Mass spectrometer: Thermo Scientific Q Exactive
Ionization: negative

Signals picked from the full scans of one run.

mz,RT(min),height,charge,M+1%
141.036,17.38,9.5e5,-,-
587.475,17.38,9.1e5,-,-
720.951,17.38,6.5e5,-,-
595.492,17.38,5.9e5,-,-
116.972,17.38,4.9e5,-,-
142.075,17.38,4.6e5,-,-
412.992,17.38,4.6e5,-,-
429.023,17.38,4.5e5,-,-
387.268,17.39,8.2e5,-,-
140.964,17.41,1.0e7,1,4
455.014,17.41,5.6e5,-,-
607.472,17.41,4.7e5,2,51
635.963,17.41,4.3e5,-,-
804.956,17.41,4.1e5,-,-
345.016,17.41,3.9e7,1,8
410.987,17.41,1.8e7,1,9
492.990,17.41,1.6e7,-,-
680.958,17.41,3.3e6,-,-
545.972,17.41,2.4e6,1,10
575.997,17.41,2.1e6,1,24
428.022,17.41,2.1e6,-,-
565.969,17.41,1.3e6,-,-
649.009,17.41,5.6e5,-,-
659.001,17.41,5.3e5,-,-
265.017,17.41,4.4e5,-,-
141.070,17.42,1.1e7,1,5
143.021,17.42,7.2e6,-,-
614.986,17.42,3.8e6,-,-
553.988,17.42,1.9e6,-,-
658.976,17.42,1.6e6,-,-
223.126,17.42,1.4e6,-,-
305.193,17.42,1.4e6,-,-
640.458,17.42,5.4e5,-,-
763.965,17.42,5.3e5,-,-
845.967,17.42,5.2e5,-,-
494.995,17.42,4.8e5,-,-
469.352,17.42,4.6e5,-,-
731.012,17.42,4.4e5,-,-
524.967,17.43,9.1e5,-,-
224.023,17.45,9.6e6,-,-
